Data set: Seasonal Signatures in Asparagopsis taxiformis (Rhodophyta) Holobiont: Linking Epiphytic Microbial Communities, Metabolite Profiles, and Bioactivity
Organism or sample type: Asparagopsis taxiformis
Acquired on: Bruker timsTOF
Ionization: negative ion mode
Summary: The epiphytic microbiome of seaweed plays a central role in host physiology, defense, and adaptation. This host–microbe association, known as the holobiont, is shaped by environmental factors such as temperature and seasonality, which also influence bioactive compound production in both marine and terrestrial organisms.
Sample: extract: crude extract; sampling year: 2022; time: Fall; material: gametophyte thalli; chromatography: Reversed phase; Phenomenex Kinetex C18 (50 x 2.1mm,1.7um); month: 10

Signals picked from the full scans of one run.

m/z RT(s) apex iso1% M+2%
156.944 356 1.6e3 - -
288.888 356 1.3e3 - -
310.935 357 1.3e3 - -
244.906 358 2.5e3 - -
497.168 359 2.2e3 - -
248.081 359 2.0e3 - -
519.151 359 1.6e3 - -
144.976 362 1.5e3 - -
255.161 363 2.6e3 - -
416.843 365 1.8e3 - -
204.971 365 1.5e3 - -
376.907 365 1.5e3 - -
209.155 367 2.2e3 - -
335.223 367 1.2e3 - -
184.968 368 1.4e3 - -
162.960 371 2.9e3 - -
314.044 371 1.7e3 - -
184.823 371 1.6e3 - -
236.106 371 1.4e3 - -
228.813 372 2.1e3 - -
180.827 372 1.7e3 - -
570.506 373 2.8e3 - -
574.501 373 2.6e3 - -
310.878 373 2.2e3 - -
230.811 373 1.9e3 - -
352.214 377 3.2e3 - -
506.833 377 2.3e3 - -
372.119 377 1.8e3 - -
522.551 380 2.8e3 - -
524.549 380 2.3e3 - -
624.499 380 1.6e3 - -
252.752 380 1.5e3 - -
250.754 381 1.9e3 - -
204.971 381 1.4e3 - -
138.875 381 1.4e3 - -
224.029 382 1.5e3 - -
259.192 383 1.4e3 - -
194.906 383 1.3e3 - -
351.218 384 2.7e3 - -
166.958 386 1.5e3 - -
114.934 388 1.1e3 - -
435.178 389 2.0e3 - -
144.965 393 1.7e3 - -
184.823 393 1.5e3 - -
242.790 393 1.4e3 - -
437.113 394 1.9e3 - -
271.228 394 1.8e3 - -
444.711 396 2.1e3 - -
448.708 396 2.1e3 - -
388.687 396 1.8e3 - -
467.090 398 2.2e3 - -
421.142 399 3.3e3 - -
465.092 399 2.4e3 - -
350.234 401 2.1e3 - -
367.216 401 2.0e3 - -
501.768 404 1.5e3 - -
468.734 406 2.8e3 - -
466.736 406 2.1e3 - -
172.843 406 1.3e3 - -
350.870 406 1.2e3 - -
184.864 407 1.6e3 - -
269.212 408 2.7e3 - -
558.672 408 2.0e3 - -
211.134 409 2.7e3 - -
560.670 409 1.7e3 - -
440.861 409 1.7e3 - -
471.141 412 1.3e3 - -
457.126 414 3.0e3 - -
230.811 414 1.5e3 - -
435.144 415 2.0e3 - -
563.091 415 1.2e3 - -
351.222 416 2.7e3 - -
114.934 419 1.1e3 - -
717.141 422 2.8e3 - -
250.826 422 1.9e3 - -
515.783 422 1.8e3 - -
126.921 422 1.6e3 - -
613.244 424 2.1e3 - -
505.255 424 1.7e3 - -
635.225 424 1.7e3 - -
299.045 424 1.6e3 - -
593.237 424 1.4e3 - -
657.202 426 1.5e3 - -
745.204 426 1.4e3 - -
719.310 427 3.1e3 - -
658.988 427 1.5e3 - -
228.814 428 1.4e3 - -
172.843 428 1.2e3 - -
471.142 429 2.4e3 - -
449.159 429 1.7e3 - -
144.965 429 1.6e3 - -
230.811 429 1.4e3 - -
443.142 429 1.1e3 - -
397.227 431 3.2e3 - -
204.913 434 1.9e3 - -
319.231 435 1.9e3 - -
599.311 436 3.3e3 - -
400.869 436 1.8e3 - -
182.825 436 1.3e3 - -
579.293 438 1.8e3 - -
383.244 440 2.2e3 - -
162.960 440 1.8e3 - -
469.282 440 1.6e3 - -
184.864 440 1.6e3 - -
287.223 441 2.2e3 - -
100.986 441 2.0e3 - -
227.202 441 1.3e3 - -
707.332 442 2.6e3 - -
689.354 444 2.9e3 - -
737.334 444 2.6e3 - -
529.798 444 2.3e3 - -
379.192 445 1.9e3 - -
463.292 447 3.0e3 - -
523.312 447 2.2e3 - -
410.920 450 3.2e3 - -
671.161 450 1.4e3 - -
825.449 451 1.6e3 - -
458.863 454 3.1e3 - -
419.152 454 1.4e3 - -
452.278 457 2.3e3 - -
144.965 457 1.6e3 - -
353.216 458 2.1e3 - -
417.210 459 2.1e3 - -
228.813 459 1.2e3 - -
621.221 460 2.8e3 - -
705.235 461 1.8e3 - -
543.814 463 2.3e3 - -
251.202 463 2.1e3 - -
114.934 463 1.6e3 - -
184.864 464 1.5e3 - -
755.328 465 1.3e3 - -
739.394 468 2.5e3 - -
471.757 469 2.4e3 - -
357.255 469 2.4e3 - -
263.166 470 3.1e3 - -
100.986 470 1.2e3 - -
711.201 471 1.8e3 - -
675.358 471 1.4e3 - -
811.434 472 2.9e3 - -
539.268 472 1.9e3 - -
595.308 480 2.2e3 - -
619.268 480 1.9e3 - -
619.236 481 3.3e3 - -
571.252 481 2.8e3 - -
557.830 481 2.2e3 - -
253.093 481 2.2e3 - -
419.151 481 1.5e3 - -
308.201 484 2.0e3 - -
277.218 485 2.9e3 - -
485.772 485 2.5e3 - -
443.302 485 1.8e3 - -
661.381 486 2.0e3 - -
832.852 486 1.5e3 - -
742.236 487 2.0e3 - -
367.163 487 1.3e3 - -
637.336 489 2.1e3 - -
830.854 490 1.8e3 - -
518.289 490 1.4e3 - -
374.223 491 2.1e3 - -
493.299 491 2.0e3 - -
114.934 492 1.3e3 - -
354.225 496 2.6e3 - -
311.260 496 1.5e3 - -
740.969 497 1.9e3 - -
134.973 497 1.6e3 - -
429.247 498 2.0e3 - -
571.845 500 2.7e3 - -
345.283 500 1.4e3 - -
443.142 501 2.2e3 - -
832.869 501 1.7e3 - -
834.864 501 1.5e3 - -
738.972 502 1.4e3 - -
302.221 504 2.1e3 - -
782.886 505 1.3e3 - -
198.840 505 1.2e3 - -
499.787 506 2.4e3 - -
229.160 506 1.8e3 - -
547.316 506 1.7e3 - -
549.296 507 2.0e3 - -
523.271 507 1.4e3 - -
511.326 509 2.1e3 - -
768.954 510 2.3e3 - -
802.895 510 2.3e3 - -
184.863 510 1.4e3 - -
414.907 511 3.1e3 - -
800.897 511 3.1e3 - -
892.832 511 2.0e3 - -
309.227 512 3.3e3 - -
624.964 512 1.8e3 - -
626.962 512 1.4e3 - -
403.288 512 1.2e3 - -
625.337 514 2.6e3 - -
433.332 515 3.3e3 - -
343.268 515 2.3e3 - -
635.365 515 2.2e3 - -
595.370 517 2.1e3 - -
427.379 517 1.8e3 - -
824.811 519 2.5e3 - -
790.832 519 2.3e3 - -
533.029 519 2.1e3 - -
